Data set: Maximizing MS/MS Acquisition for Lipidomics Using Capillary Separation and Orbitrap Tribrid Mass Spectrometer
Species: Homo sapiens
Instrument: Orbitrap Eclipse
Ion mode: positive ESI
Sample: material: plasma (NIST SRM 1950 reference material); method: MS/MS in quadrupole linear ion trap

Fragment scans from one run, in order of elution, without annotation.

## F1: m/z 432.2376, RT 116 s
STRONG (above 30% of base peak): 57.006 70.972 99.028 119.059 119.968 148.966
MEDIUM (10-30%): 85.003 135.086 208.947 210.966 415.363
WEAK (below 10%): 91.111 135.968 161.063 207.050 212.766 226.983 243.242 276.937 283.999 294.946 320.760 348.953 355.138 363.334 374.812 387.271 398.307

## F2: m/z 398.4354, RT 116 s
STRONG (above 30% of base peak): 57.029 84.994 86.954
MEDIUM (10-30%): 59.046 83.002 109.141 125.018 125.843 128.147 142.009 148.037 180.142 184.935 186.094 226.003 245.095 265.192 266.801 274.108 291.093 293.930 310.884 330.123 345.190 351.880 352.816 359.177 381.070

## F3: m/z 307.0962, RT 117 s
STRONG (above 30% of base peak): 58.940
MEDIUM (10-30%): 56.941 123.060
WEAK (below 10%): 83.068 109.075 117.058 121.075 139.050 175.065 207.175 213.163 244.944 263.118 273.145 281.010 291.206

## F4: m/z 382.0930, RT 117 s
STRONG (above 30% of base peak): 197.066 241.016
MEDIUM (10-30%): 101.039 259.015
WEAK (below 10%): 57.005 58.926 73.014 83.097 86.865 115.128 164.049 193.164 210.154 212.982 215.003 223.065 238.963 269.131 274.051 279.200 318.067 324.149 325.012 338.051 340.193 346.276 364.165 364.861

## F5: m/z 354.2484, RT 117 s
STRONG (above 30% of base peak): 87.058
MEDIUM (10-30%): 88.086 99.053 100.040 101.025 144.933 229.894 231.122 290.363 309.186 336.194
WEAK (below 10%): 119.149 121.099 135.019 142.143 183.110 185.132 215.089 224.900 225.254 227.104 265.967 281.310 290.789 295.912 303.023 318.060 324.004

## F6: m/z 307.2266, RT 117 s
STRONG (above 30% of base peak): 120.994 213.073
MEDIUM (10-30%): 56.931 58.947 71.016 99.026 148.994 162.936
WEAK (below 10%): 83.092 85.057 95.016 97.044 100.935 122.953 135.000 146.981 149.960 153.015 161.162 173.196 174.954 177.091 179.038 193.083 197.015 221.099 229.144 289.162

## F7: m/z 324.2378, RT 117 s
STRONG (above 30% of base peak): 58.957 70.955 87.001 97.049 115.107 177.032 212.134 214.073 296.080
MEDIUM (10-30%): 85.024 88.083 97.987 125.122 131.100 145.171 179.147 195.108 203.175 206.911 228.175 239.838 242.040 257.792 282.048 282.992 283.896 306.250 307.022

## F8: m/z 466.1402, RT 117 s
STRONG (above 30% of base peak): 179.089 223.108 337.048 361.799 363.112
MEDIUM (10-30%): 84.013 100.119 149.054 155.924 187.149 202.137 225.015 232.996 235.130 243.725 273.196 297.029 330.405 335.776 346.976 359.884 361.089 381.315 406.173 413.501 432.892 433.244 448.324

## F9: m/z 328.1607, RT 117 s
STRONG (above 30% of base peak): 98.976
MEDIUM (10-30%): 174.899
WEAK (below 10%): 91.032 176.866 221.033 222.001 225.976 240.080

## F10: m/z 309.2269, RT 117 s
STRONG (above 30% of base peak): 221.059 224.990 239.032
MEDIUM (10-30%): 72.947 90.992
WEAK (below 10%): 56.974 83.056 84.976 97.126 101.026 109.036 111.143 149.072 226.968 229.127 255.099 265.111 293.297

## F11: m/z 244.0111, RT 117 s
STRONG (above 30% of base peak): 69.000 115.121
MEDIUM (10-30%): 73.067 97.022 111.018 161.985 218.002
WEAK (below 10%): 85.031 99.097 109.144 112.011 113.853 123.126 129.004 131.886 133.896 141.027 147.129 155.012 159.983 162.835 168.984 175.007 193.117 201.017 203.931 216.040 223.174

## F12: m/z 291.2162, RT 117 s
STRONG (above 30% of base peak): 56.912 58.996 121.028
MEDIUM (10-30%): 95.023 105.048 108.992 122.998 133.107 148.978 150.937 179.118 196.969 212.969 231.139 245.156 273.059
WEAK (below 10%): 69.019 100.026 125.069 134.878 137.090 147.021 156.913 161.027 172.975 175.146 189.078 249.148

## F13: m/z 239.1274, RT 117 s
STRONG (above 30% of base peak): 72.985 91.035 104.995 123.090 221.098
MEDIUM (10-30%): 57.034 58.967 69.064 81.058 85.024 88.968 95.058 109.139 133.063 149.035
WEAK (below 10%): 66.940 82.987 97.089 106.939 111.043 121.134 136.957 144.991 163.032 164.831 182.915 197.014 203.093

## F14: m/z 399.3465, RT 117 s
STRONG (above 30% of base peak): 54.966 56.971 57.989 71.101 88.095 101.125 110.956 112.005 129.093 147.036 199.123 200.006 215.037 258.880
MEDIUM (10-30%): 83.108 86.094 98.990 102.011 136.996 142.987 159.047 184.002 212.994 225.056 255.260 256.075 300.266 337.060

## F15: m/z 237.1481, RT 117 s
STRONG (above 30% of base peak): 57.020 58.938 69.075 81.011 93.056 95.084 105.019 109.046 111.088 121.074 135.066 137.119 161.008 177.034 179.077 191.183 219.107 220.036
MEDIUM (10-30%): 83.061 85.093 113.088 125.058 141.074 149.003 153.093 159.056 163.014 201.188

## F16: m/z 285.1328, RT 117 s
STRONG (above 30% of base peak): 54.965 88.024 99.049 142.054 142.990 144.070 159.898 216.050 268.991
MEDIUM (10-30%): 56.966 62.916 69.052 84.983 89.046 90.033 94.984 108.934 161.070 187.975 225.015 243.859 244.208 266.897 270.825
WEAK (below 10%): 70.949 135.017 234.069 267.257

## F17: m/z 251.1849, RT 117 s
STRONG (above 30% of base peak): 57.051 58.969 195.894 235.033
MEDIUM (10-30%): 59.921 84.948 95.025 101.039 121.071 150.064 193.106 206.249 210.082 223.963
WEAK (below 10%): 81.013 82.004 88.993 105.015 131.028 135.180 136.081 140.081 148.968 191.228 200.971 210.893 229.056 234.178

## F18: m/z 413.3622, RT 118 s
STRONG (above 30% of base peak): 56.969 70.954 101.076 129.099 188.951 301.279 385.081
MEDIUM (10-30%): 85.047 111.068 147.069 170.952 203.145 213.047 218.778 228.268 254.022 269.107 300.876 308.776 325.666 395.013
WEAK (below 10%): 114.880 118.066 159.157 224.865 282.139 327.107 329.409

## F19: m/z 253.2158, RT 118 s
STRONG (above 30% of base peak): 56.974 68.953 95.100 98.941 109.107 123.045 141.034 179.116 197.156
MEDIUM (10-30%): 58.964 66.901 70.963 83.113 84.950 93.024 96.942 106.949 121.060 134.995 137.043 147.017 151.032 155.084 189.054 193.034 225.229 235.118 236.090

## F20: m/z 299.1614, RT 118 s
STRONG (above 30% of base peak): 56.930 81.076 83.080 95.012 109.058 135.136 280.868 281.234 282.969
MEDIUM (10-30%): 69.043 70.996 72.893 85.109 91.048 97.133 98.989 101.048 107.107 111.027 138.982 155.198 158.083 186.842 197.134 199.079 225.083 237.170 285.123

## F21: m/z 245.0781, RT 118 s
STRONG (above 30% of base peak): 55.006 84.006 99.022 144.985 160.964 162.923 204.087 217.065 221.942
MEDIUM (10-30%): 55.950 57.038 73.049 85.956 95.092 121.033 132.954 135.152 160.067 188.923 227.058
WEAK (below 10%): 68.993 84.963 101.032 115.057 158.923 170.822 178.987 199.150

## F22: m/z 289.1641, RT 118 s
STRONG (above 30% of base peak): 99.075
MEDIUM (10-30%): 44.905 55.017 56.998 69.090 70.921 107.093 119.074 122.920 125.069 145.039 147.069 159.045 161.044 163.066 187.082 190.994 215.146 253.291 271.035
WEAK (below 10%): 92.974 95.070 148.925 164.914 205.070 227.255 243.103 261.035

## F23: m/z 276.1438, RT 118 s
STRONG (above 30% of base peak): 99.008
MEDIUM (10-30%): 56.955 175.921 216.009 222.120 234.086
WEAK (below 10%): 55.899 83.044 91.027 106.025 117.099 121.098 136.988 140.146 149.073 149.874 158.874 159.982 163.972 190.834 203.853 204.164 213.137 214.139 220.223 240.938 257.801 258.317

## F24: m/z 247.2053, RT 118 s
STRONG (above 30% of base peak): 115.067 224.135
MEDIUM (10-30%): 56.988 68.986 72.967 81.094 83.107 84.981 85.888 94.978 96.988 100.033 109.020 115.979 121.027 131.014 135.006 147.005 149.003 159.026 162.882 173.083 183.065 186.998 229.154
WEAK (below 10%): 105.053 122.947 205.218

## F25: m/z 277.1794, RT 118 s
STRONG (above 30% of base peak): 57.037 59.896 236.163
MEDIUM (10-30%): 129.949 198.966
WEAK (below 10%): 64.912 69.006 81.102 106.910 111.998 112.839 114.058 124.877 138.917 149.853 157.004 157.881 159.195 170.789 173.854 185.011 208.966 218.216 219.251 224.956 258.135 259.326 260.054

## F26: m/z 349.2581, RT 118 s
STRONG (above 30% of base peak): 147.051
MEDIUM (10-30%): 149.000 229.035
WEAK (below 10%): 71.070 72.973 83.077 99.085 109.060 112.982 119.076 120.965 123.122 163.137 175.051 185.046 194.174 214.798 217.084 220.986 227.256 270.890 273.208 277.085 289.120 292.908 321.249 330.963 332.106

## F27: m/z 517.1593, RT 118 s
STRONG (above 30% of base peak): 148.995 220.948 225.065 238.921
MEDIUM (10-30%): 72.931 90.977 166.862 226.823 284.823 295.310 313.127 355.052 356.199 358.861 423.001
WEAK (below 10%): 238.079 249.145 294.879 331.349 339.070 342.170 355.398 375.797 404.429 438.921 448.812 449.544 495.087

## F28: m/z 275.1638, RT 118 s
STRONG (above 30% of base peak): 56.967 68.993 71.053 81.051 83.079 85.113 94.926 97.130 105.089 109.098 111.085 130.966 135.081 147.141 165.181 197.035 215.164 228.844 257.155
MEDIUM (10-30%): 89.039 97.911 107.122 120.978 122.965 132.961 140.884 145.105 213.124

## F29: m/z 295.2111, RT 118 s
STRONG (above 30% of base peak): 225.024
MEDIUM (10-30%): 73.032 90.999 226.963
WEAK (below 10%): 56.965 221.148 228.885 277.151

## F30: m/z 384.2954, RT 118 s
STRONG (above 30% of base peak): 59.054
MEDIUM (10-30%): 56.965 108.146 117.042 123.056 202.214 256.196 330.983 367.350
WEAK (below 10%): 84.996 87.024 100.046 111.022 113.018 174.941 186.126 192.859 210.056 213.937 216.127 242.169 253.979 260.019 289.289 298.854 323.804 328.292 366.014

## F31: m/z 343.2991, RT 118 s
STRONG (above 30% of base peak): 73.032 91.097 105.028 163.084
MEDIUM (10-30%): 54.931 57.048 86.067 93.009 161.115 189.167 219.833 240.171 255.154 283.117 326.900
WEAK (below 10%): 70.990 75.037 83.042 85.022 97.114 111.071 127.063 149.149 201.988 206.070 216.831 226.962 269.124

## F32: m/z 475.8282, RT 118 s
STRONG (above 30% of base peak): 148.992 167.141 221.146 225.121 239.001 295.083 299.032 369.104
MEDIUM (10-30%): 73.008 227.121 281.060 313.021
WEAK (below 10%): 91.024 166.816 168.013 220.746 222.925 237.893 238.301 354.854 355.251 368.190 387.158 441.092

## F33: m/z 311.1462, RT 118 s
STRONG (above 30% of base peak): 221.045 225.076 239.058
MEDIUM (10-30%): 72.956 91.035
WEAK (below 10%): 56.952 69.022 71.105 101.114 169.076 209.097 227.048 229.092 265.098 293.256

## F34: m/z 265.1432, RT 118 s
STRONG (above 30% of base peak): 56.973 58.997 68.985 71.051 80.963 95.062 121.127 137.149 148.999 151.008 159.004 177.033 205.097 209.139 219.022 229.168
MEDIUM (10-30%): 54.894 72.979 107.145 108.963 110.954 135.156 144.891 162.964 165.013 167.087 236.882 247.157

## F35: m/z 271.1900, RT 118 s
STRONG (above 30% of base peak): 56.949 71.066 81.037 83.056 85.073 88.035 95.039 96.935 109.041 130.104 142.073 197.051 211.106 229.035 253.261
MEDIUM (10-30%): 66.970 98.986 121.073 125.014 132.951 137.018 147.193 154.915 163.168 164.874 182.975 215.131 243.143

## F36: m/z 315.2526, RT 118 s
STRONG (above 30% of base peak): 54.941 57.043 71.030 80.999 90.999 92.114 121.035 139.062 148.984 203.018 226.083
MEDIUM (10-30%): 56.001 69.001 82.036 83.027 93.048 97.083 104.938 110.913 149.985 151.060 185.005 225.031 226.956
WEAK (below 10%): 128.901 173.065 222.941 230.967

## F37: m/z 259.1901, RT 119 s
STRONG (above 30% of base peak): 55.052 56.923 71.096 84.901 86.040 99.035 101.067 108.974 110.966 129.166 142.019 147.022 159.042 166.902 175.093 185.006 201.036 212.949 214.937 215.247 217.132 240.980
MEDIUM (10-30%): 95.065 119.040 121.024 123.074 160.925 189.126

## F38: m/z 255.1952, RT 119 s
STRONG (above 30% of base peak): 54.943 56.995 69.030 71.056 83.078 95.023 97.107 99.071 111.091 113.918 237.099
MEDIUM (10-30%): 85.023 109.024 121.103 123.103 124.994 135.022 136.987 140.995 142.042 143.019 149.015 153.069 161.165 195.058 209.182 219.118 227.138

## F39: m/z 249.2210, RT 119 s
STRONG (above 30% of base peak): 56.954 118.048 161.048 193.189
MEDIUM (10-30%): 54.905 58.978 95.008 109.046 121.112 122.973 133.138 136.996 146.981 149.009 160.058 189.145 231.131
WEAK (below 10%): 69.041 70.965 81.088 105.060 107.033 111.140 145.125 157.080 171.189 191.032 203.233

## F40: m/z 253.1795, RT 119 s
STRONG (above 30% of base peak): 57.031 80.977 95.068 100.081 109.110 138.080 140.943 145.113 161.096 175.023 193.951 197.057 198.105 209.242 219.014 225.901 235.915 237.045
MEDIUM (10-30%): 67.034 68.993 108.122 121.103 142.169 159.019 172.168 173.083 207.766 208.835

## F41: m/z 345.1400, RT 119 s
STRONG (above 30% of base peak): 91.093 96.905 128.025 144.991 172.970 204.066 215.133 217.130 219.020 221.925 222.273 229.051 236.968 255.177 273.249 283.231 289.076 317.005 327.206 327.948 328.343
MEDIUM (10-30%): 69.048 108.997 210.833 230.279 274.936 283.697 284.865

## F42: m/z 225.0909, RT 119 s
STRONG (above 30% of base peak): 54.926 83.023
MEDIUM (10-30%): 72.992
WEAK (below 10%): 56.945 68.972 81.025 90.975 95.016 97.087 109.107 121.086 123.050 125.140 135.126 149.023 153.039 209.152

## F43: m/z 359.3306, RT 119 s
STRONG (above 30% of base peak): 98.993 100.050
MEDIUM (10-30%): 238.012 270.150 359.329
WEAK (below 10%): 56.936 69.056 72.949 91.026 128.881 147.120 149.036 177.129 207.015 226.199 269.165 303.260 323.295 341.128

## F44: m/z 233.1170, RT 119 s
STRONG (above 30% of base peak): 233.116
MEDIUM (10-30%): 56.918 58.955 69.038 95.128 104.985 107.083 109.033 158.937 163.007 173.003 177.025
WEAK (below 10%): 54.918 71.005 81.103 99.061 119.103 121.080 123.056 131.034 138.072 147.099 149.018 175.048 187.065 191.221 205.121 215.078

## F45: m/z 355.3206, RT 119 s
STRONG (above 30% of base peak): 72.986 91.084 284.983
MEDIUM (10-30%): 268.939
WEAK (below 10%): 56.917 59.003 85.038 95.063 111.121 302.882

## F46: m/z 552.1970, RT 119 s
STRONG (above 30% of base peak): 221.029 223.023 225.099 227.069 239.112 240.062 241.052 297.131 300.973
MEDIUM (10-30%): 149.075 166.928 222.063 225.983 294.989 299.109 300.010 355.142 369.142 370.140 371.030 371.377
WEAK (below 10%): 72.987 91.024 150.921 283.027 296.053 314.753 357.079

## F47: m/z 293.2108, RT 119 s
STRONG (above 30% of base peak): 101.040
MEDIUM (10-30%): 56.908 123.077 149.019
WEAK (below 10%): 58.924 70.968 81.021 91.060 99.029 102.050 109.131 121.131 129.057 132.975 137.056 162.948 166.921 174.975 187.156 191.199 205.141 209.133 219.128 233.025 237.259 247.272 257.088 275.220

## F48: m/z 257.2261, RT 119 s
STRONG (above 30% of base peak): 57.008 107.930 136.029
MEDIUM (10-30%): 54.934 67.027 68.945 71.104 81.113 83.097 95.048 97.095 99.074 107.094 108.945 120.995 122.128 142.109 170.959 175.072 201.197 211.097 212.972 229.106 239.172
WEAK (below 10%): 79.988 148.955 150.944 197.151

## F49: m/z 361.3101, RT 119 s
STRONG (above 30% of base peak): 57.011 109.137 128.977 185.154 343.419
MEDIUM (10-30%): 58.949 70.926 88.058 96.961 98.964 120.148 123.068 137.081 138.952 141.060 160.921 162.965 164.060 172.896 177.176 181.094 202.911 216.117 231.190 233.245 242.111 244.988 273.042

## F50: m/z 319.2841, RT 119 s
STRONG (above 30% of base peak): 98.988 104.940 121.094 133.075 163.100 175.124 240.979 301.213
MEDIUM (10-30%): 56.914 71.064 84.991 92.905 95.077 106.998 122.994 137.110 143.066 147.089 149.051 161.086 165.067 199.091 203.100 208.881 217.118 225.211 254.952 272.910

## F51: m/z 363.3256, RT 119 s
STRONG (above 30% of base peak): 56.957 148.984
WEAK (below 10%): 71.047 81.096 85.066 97.001 111.032 123.064 125.034 127.100 132.987 139.164 145.084 157.016 213.108 218.957 223.059 237.217 247.988 250.817 251.183 270.873 281.308 289.024 302.981 318.010 344.686 345.221
